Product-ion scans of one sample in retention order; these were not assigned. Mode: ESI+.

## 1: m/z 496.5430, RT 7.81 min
494.5629(100.0%)
496.5432(57.3%)
268.2873(23.2%)
240.2543(12.1%)
296.3194(11.1%)
478.5312(6.7%)
269.2916(4.9%)
297.3228(3.3%)
479.5349(2.8%)
241.2577(2.5%)
272.2832(2.3%)

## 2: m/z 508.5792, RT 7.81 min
508.5789(100.0%)
254.2724(3.5%)
296.3212(3.4%)
284.3196(2.1%)
256.2871(1.7%)
256.2497(1.6%)
283.2505(1.5%)
135.0919(1.4%)
282.3048(1.3%)
492.5468(1.3%)
268.2892(1.1%)
415.4250(1.0%)
121.0751(0.9%)
95.0560(0.9%)
506.5234(0.9%)
506.5695(0.8%)
255.2754(0.8%)
97.0742(0.8%)
85.0693(0.7%)
109.0736(0.7%)
505.4619(0.7%)
505.4165(0.6%)
297.3236(0.6%)
506.4592(0.6%)
257.2908(0.5%)
282.2686(0.5%)

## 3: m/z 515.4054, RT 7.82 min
515.4039(100.0%)
483.3764(57.5%)
484.3808(22.6%)
283.2507(19.1%)
256.2513(16.8%)
512.5006(14.1%)
471.4126(11.8%)
512.5499(10.0%)
513.5104(6.7%)
284.2582(5.8%)
513.4274(5.6%)
257.2542(4.1%)
512.4062(3.8%)
95.0567(3.6%)
123.0929(3.4%)
81.0383(3.3%)
135.0923(3.2%)
228.2180(3.0%)
268.2907(3.0%)
121.0755(2.8%)
274.2597(2.6%)
472.4134(2.2%)
311.2851(2.2%)
296.3186(2.0%)
446.4024(1.8%)
494.5278(1.8%)
97.0726(1.8%)
494.4807(1.8%)

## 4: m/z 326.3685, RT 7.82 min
326.3697(100.0%)
85.0700(11.2%)
283.3103(6.5%)
324.3289(6.5%)
267.1066(4.8%)

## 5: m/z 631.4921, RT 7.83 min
631.4905(100.0%)
629.3746(42.8%)
319.2153(16.7%)
375.2422(6.7%)
629.5109(5.9%)
474.3103(5.1%)
530.3734(3.7%)
320.2158(3.5%)
313.2640(3.1%)
586.4360(2.6%)
628.5110(1.8%)
531.3735(1.7%)
321.2307(1.5%)
475.3140(1.5%)
570.4868(1.5%)
587.4368(1.3%)
418.2413(1.3%)
376.2516(1.1%)

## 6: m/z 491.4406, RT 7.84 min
491.4406(100.0%)
489.4236(64.0%)
268.2864(27.4%)
296.3219(14.7%)
478.5296(10.0%)
270.3028(8.1%)
240.2533(7.5%)
453.3791(5.3%)
488.4352(4.4%)
84.0513(3.9%)
123.0917(3.6%)
488.4806(3.4%)
111.0874(3.1%)
393.3483(3.1%)
71.0509(2.8%)
242.2666(2.6%)
324.3504(2.6%)
489.2360(2.6%)
410.3743(2.4%)
272.2832(2.3%)
488.3693(2.2%)
135.0946(2.2%)
149.1110(2.2%)
471.4350(2.1%)
244.2513(2.0%)
95.0562(2.0%)
411.3597(2.0%)
147.0941(2.0%)

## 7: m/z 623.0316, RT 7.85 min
623.0314(100.0%)
540.0046(91.9%)
477.9865(33.0%)
558.0155(31.4%)
475.9879(21.3%)
455.9828(20.3%)
393.9634(18.5%)
620.4935(15.5%)
413.9708(12.6%)
415.9680(10.9%)
541.0093(10.5%)
619.4896(9.7%)
621.5029(9.3%)
331.9436(9.0%)
621.4535(7.4%)
268.2867(7.2%)
351.9535(6.8%)
296.3173(6.7%)
289.9323(6.1%)
287.9393(5.9%)
457.9767(5.7%)
604.6339(5.2%)
349.9563(4.3%)
494.0011(4.2%)
269.9240(3.8%)

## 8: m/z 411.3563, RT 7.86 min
411.3566(100.0%)
340.3474(35.1%)
240.2544(30.0%)
212.2209(28.9%)
296.3186(21.2%)
161.0746(19.8%)
135.0928(18.6%)
394.4336(15.9%)
156.1529(15.8%)
175.0925(13.4%)
163.1262(12.1%)
97.0721(11.8%)
275.2609(11.8%)
107.0578(10.2%)
163.0909(10.0%)
121.0751(9.9%)
158.1334(9.8%)
95.0566(9.6%)
109.0733(9.5%)
341.3523(8.5%)
149.1092(8.3%)
93.0402(7.5%)
97.0360(7.3%)
81.0371(6.9%)
297.3237(6.6%)
111.0904(6.5%)
157.0806(6.5%)
83.0545(6.4%)

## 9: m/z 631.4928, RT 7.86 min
631.4915(100.0%)
319.2138(19.7%)
474.3101(18.9%)
629.5184(13.5%)
530.3715(11.9%)
629.4765(9.2%)
586.4352(8.1%)
375.2435(6.0%)
629.3830(5.5%)
320.2168(5.0%)
475.3096(4.9%)
587.4382(4.8%)
418.2442(4.6%)
313.2598(3.6%)
531.3777(3.2%)
628.4974(2.9%)
221.0954(2.0%)
476.3160(2.0%)
376.2489(1.8%)
490.4589(1.7%)
588.4396(1.7%)
628.5892(1.7%)
321.2244(1.5%)
571.4901(1.5%)
518.3926(1.4%)
195.0804(1.3%)
191.0862(1.3%)
419.2367(1.2%)

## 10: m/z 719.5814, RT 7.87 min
719.5834(100.0%)
717.5618(12.9%)
716.5638(5.9%)
551.3234(2.2%)
411.3559(2.1%)
717.4565(1.8%)
193.1028(1.2%)
207.0887(1.2%)
251.1109(1.2%)
716.6561(1.2%)
491.4428(1.1%)
125.1102(1.1%)
185.1130(1.1%)
95.0561(1.0%)
321.2313(1.0%)
199.1305(1.0%)
700.6257(0.9%)
139.0887(0.9%)
161.1082(0.9%)
235.1543(0.9%)
498.2850(0.9%)
615.4989(0.8%)
291.1836(0.8%)
495.2698(0.8%)
680.6146(0.8%)
717.3502(0.8%)
151.0925(0.8%)
184.0566(0.7%)

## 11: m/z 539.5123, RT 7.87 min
443.4565(100.0%)
296.3197(76.9%)
135.0920(73.2%)
536.5736(63.1%)
121.0744(58.6%)
461.4669(56.6%)
444.4592(56.6%)
268.2894(52.6%)
311.2838(51.4%)
256.2498(49.5%)
95.0555(42.9%)
109.0745(42.8%)
520.5424(41.3%)
149.1100(40.6%)
123.0925(40.5%)
284.2824(39.4%)
282.3045(37.2%)
504.4755(34.9%)
520.5717(33.7%)
239.2215(32.4%)
462.4696(29.4%)
537.5756(28.4%)
267.2551(27.7%)
283.2514(27.5%)
310.3003(27.1%)
282.2666(25.6%)
81.0387(21.3%)
97.0728(19.7%)

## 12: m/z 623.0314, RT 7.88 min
623.0314(100.0%)
540.0037(91.6%)
477.9860(32.3%)
558.0162(24.8%)
475.9891(20.5%)
455.9839(20.1%)
393.9631(19.5%)
620.4931(16.0%)
619.4913(11.1%)
268.2860(11.1%)
413.9714(10.6%)
415.9673(10.5%)
541.0068(10.1%)
331.9420(10.0%)
621.5025(7.1%)
351.9503(5.9%)
289.9318(5.6%)
296.3200(5.6%)
287.9370(5.4%)
621.4437(4.9%)
353.9479(4.7%)
290.9137(4.3%)
457.9778(4.1%)
269.9250(4.1%)
352.3857(4.1%)

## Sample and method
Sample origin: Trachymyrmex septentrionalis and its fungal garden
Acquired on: impact HD
Study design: Extracts of Trachymyrmex septentrionalis fungus gardens were collected on sampling trips in New Jersey (2017) and North Carolina (2019) and profiled by LC-MS/MS. The design is observational, comparing sampling region and garden chamber, with blanks, QC and standards included.
Material: fungus garden
Extract: dichloromethane:methanol 2:1
Latitude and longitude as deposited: 34.93 N, 79.36 W
Project: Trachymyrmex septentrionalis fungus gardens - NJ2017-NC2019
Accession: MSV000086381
